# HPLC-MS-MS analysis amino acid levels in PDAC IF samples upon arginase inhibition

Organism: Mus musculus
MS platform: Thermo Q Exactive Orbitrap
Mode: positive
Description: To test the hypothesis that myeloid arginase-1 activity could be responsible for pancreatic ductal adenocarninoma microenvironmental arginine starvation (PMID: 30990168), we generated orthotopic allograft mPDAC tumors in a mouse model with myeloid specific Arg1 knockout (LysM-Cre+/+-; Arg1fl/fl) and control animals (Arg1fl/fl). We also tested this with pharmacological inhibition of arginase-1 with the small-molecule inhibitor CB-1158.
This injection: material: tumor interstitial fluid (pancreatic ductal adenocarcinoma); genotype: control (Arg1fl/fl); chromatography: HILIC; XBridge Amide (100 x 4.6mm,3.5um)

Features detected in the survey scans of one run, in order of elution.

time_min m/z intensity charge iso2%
6.55 82.0263 4.1e4 - -
6.55 218.0068 4.0e4 - -
6.55 110.0292 3.9e4 - -
6.55 181.0391 3.6e4 - -
6.55 132.0500 3.4e4 - -
6.55 437.1777 3.4e4 - -
6.55 124.0481 3.2e4 - -
6.55 213.2071 3.1e4 - -
6.55 150.9591 2.9e4 - -
6.55 171.1127 2.6e4 - -
6.55 75.0916 2.5e4 - -
6.58 164.9350 5.0e5 - -
6.58 148.9610 4.9e5 - -
6.58 121.0719 1.9e5 - -
6.58 132.9871 1.8e5 - -
6.58 242.1860 1.4e5 - -
6.58 159.0073 1.2e5 - -
6.58 183.1490 6.9e4 - -
6.58 166.9331 6.7e4 - -
6.58 62.0368 6.6e4 - -
6.58 331.9880 5.9e4 3 -
6.58 98.9954 5.8e4 - -
6.58 195.1490 5.1e4 - -
6.58 61.0415 5.0e4 - -
6.58 251.1023 4.1e4 - -
6.58 78.0661 4.0e4 - -
6.58 153.2088 3.6e4 - -
6.58 162.0547 3.5e4 - -
6.58 283.1034 3.4e4 - -
6.58 169.0583 2.6e4 - -
6.58 146.1700 2.6e4 - -
6.60 218.1748 3.2e5 1 -
6.60 214.1547 1.3e5 - -
6.60 156.1017 9.2e4 - -
6.60 219.0287 8.6e4 - -
6.60 186.8282 8.5e4 - -
6.60 227.2115 7.9e4 - -
6.60 452.3588 5.4e4 - -
6.60 262.7577 5.4e4 3 -
6.60 192.1379 4.3e4 - -
6.60 156.1129 4.0e4 - -
6.60 352.2952 3.8e4 - -
6.60 146.1711 3.6e4 - -
6.60 219.0044 3.4e4 - -
6.60 320.7161 3.0e4 - -
6.60 166.0973 3.0e4 - -
6.63 89.1072 8.1e4 - -
6.63 320.1811 6.9e4 - -
6.63 256.9847 6.5e4 - -
6.63 188.8254 6.4e4 - -
6.63 341.1562 5.2e4 - -
6.63 225.1342 4.4e4 - -
6.63 421.3529 3.5e4 - -
6.63 153.1021 2.8e4 - -
6.63 239.1057 2.5e4 - -
6.65 160.1331 4.2e5 1 -
6.65 158.1650 2.3e5 - -
6.65 304.2113 1.3e5 - -
6.65 188.1755 1.1e5 - -
6.65 241.0109 4.7e4 - -
6.65 88.1120 3.9e4 - -
6.65 225.0329 3.8e4 - -
6.65 208.1328 3.0e4 - -
6.67 253.2271 1.4e5 - -
6.67 139.1228 8.7e4 - -
6.67 206.1510 3.9e4 - -
6.67 252.0064 2.6e4 - -
6.70 467.1796 6.7e5 - -
6.70 434.3117 4.3e5 1 -
6.70 286.2121 1.6e5 1 -
6.70 484.2065 1.1e5 - -
6.70 169.1334 1.0e5 - -
6.70 220.1326 6.9e4 - -
6.70 453.1668 6.7e4 - -
6.70 230.1749 6.6e4 - -
6.70 126.1277 5.5e4 - -
6.70 138.0911 4.2e4 - -
6.70 302.1705 2.8e4 - -
6.72 199.0010 5.4e5 - -
6.72 206.1147 2.4e5 - -
6.72 269.2220 2.2e5 1 -
6.72 200.9964 2.1e5 - -
6.72 473.2638 1.7e5 1 -
6.72 262.9776 6.5e4 - -
6.72 244.0707 6.4e4 - -
6.72 285.2280 5.8e4 - -
6.72 191.0079 5.8e4 - -
6.72 206.9818 5.3e4 - -
6.72 158.0123 4.9e4 - -
6.72 359.2281 4.8e4 - -
6.72 226.1911 4.7e4 - -
6.72 259.2384 4.5e4 - -
6.72 157.1333 4.3e4 - -
6.72 233.0586 4.0e4 - -
6.72 189.0882 3.7e4 - -
6.72 228.0966 3.6e4 - -
6.72 252.9718 3.2e4 - -
6.72 234.9613 3.0e4 - -
6.72 208.1806 2.9e4 - -
6.72 93.0650 2.7e4 - -
6.72 155.1178 2.5e4 - -
6.72 190.9715 2.4e4 - -
6.75 94.9295 1.5e5 - -
6.75 196.9521 1.4e5 - -
6.75 258.1697 6.1e4 - -
6.75 271.2376 4.1e4 - -
6.75 105.9955 3.5e4 - -
6.75 166.1226 3.4e4 - -
6.75 134.1174 2.9e4 - -
6.75 216.0275 2.6e4 - -
6.77 378.0705 1.2e5 - -
6.77 316.1609 1.0e5 - -
6.77 223.0081 3.6e4 - -
6.80 197.1031 3.9e5 - -
6.80 237.9786 3.3e5 - -
6.80 232.2016 2.7e5 1 -
6.80 205.0638 2.5e5 - -
6.80 258.1082 8.2e4 - -
6.80 139.9145 7.5e4 - -
6.80 176.8751 6.9e4 - -
6.80 245.1147 6.1e4 - -
6.80 137.1887 4.9e4 - -
6.80 264.0533 4.9e4 - -
6.80 123.9405 4.8e4 - -
6.80 239.9770 4.4e4 - -
6.80 122.9453 3.5e4 - -
6.80 166.9506 3.4e4 - -
6.80 199.1915 2.6e4 - -
6.80 89.0705 2.6e4 - -
6.82 165.0507 7.7e5 1 13
6.82 211.2730 7.5e5 1 -
6.82 222.0546 5.8e5 - -
6.82 241.0492 5.5e5 1 -
6.82 200.0228 5.2e5 - -
6.82 146.0186 4.9e5 - -
6.82 186.9951 4.4e5 - -
6.82 234.9169 3.5e5 - -
6.82 140.0016 3.2e5 - -
6.82 278.9554 2.5e5 - -
6.82 223.2729 2.4e5 - -
6.82 284.1255 2.3e5 - -
6.82 201.0648 2.3e5 - -
6.82 268.1515 2.1e5 - -
6.82 300.9457 2.0e5 - -
6.82 185.0910 1.9e5 - -
6.82 294.9288 1.6e5 - -
6.82 112.1120 1.6e5 - -
6.82 225.0716 1.5e5 - -
6.82 160.9011 1.5e5 - -
6.82 78.9556 1.3e5 - -
6.82 115.0501 1.2e5 - -
6.82 210.2667 1.2e5 - -
6.82 199.9989 1.2e5 - -
6.82 316.9195 1.1e5 - -
6.82 184.0453 1.0e5 - -
6.82 262.9810 1.0e5 - -
6.82 144.9272 9.8e4 - -
6.82 204.2200 9.6e4 - -
6.82 244.2493 9.2e4 - -
6.82 184.0636 9.1e4 - -
6.82 227.2227 8.8e4 - -
6.82 317.0553 8.7e4 - -
6.82 236.9149 8.6e4 - -
6.82 226.0818 8.2e4 - -
6.82 268.9980 7.8e4 - -
6.82 216.2068 7.7e4 - -
6.82 161.9924 7.1e4 - -
6.82 376.9315 7.0e4 - -
6.82 127.1229 6.8e4 - -
6.82 213.1595 6.0e4 - -
6.82 260.0439 5.4e4 - -
6.82 247.0035 5.2e4 - -
6.82 218.0332 5.1e4 - -
6.82 224.0878 4.8e4 - -
6.82 296.9273 4.8e4 - -
6.82 178.9245 4.4e4 - -
6.82 222.2666 4.4e4 - -
6.82 255.2063 4.0e4 - -
6.82 124.0239 4.0e4 - -
6.82 495.2400 3.9e4 - -
6.82 276.9014 3.3e4 - -
6.82 340.1875 3.2e4 - -
6.82 148.0424 2.9e4 - -
6.82 229.1409 2.7e4 - -
6.82 256.9731 2.6e4 - -
6.82 208.0747 2.5e4 - -
6.84 196.9834 7.2e5 - -
6.84 212.9572 5.6e5 - -
6.84 222.0047 5.2e5 - -
6.84 200.0540 4.8e5 - -
6.84 137.0511 4.4e5 - -
6.84 163.1089 3.4e5 - -
6.84 120.1032 2.1e5 - -
6.84 284.9718 1.9e5 - -
6.84 183.0613 1.7e5 - -
6.84 175.9987 1.5e5 - -
6.84 137.0374 1.0e5 - -
6.84 227.9698 8.7e4 - -
6.84 206.0271 8.2e4 - -
6.84 360.9574 8.2e4 - -
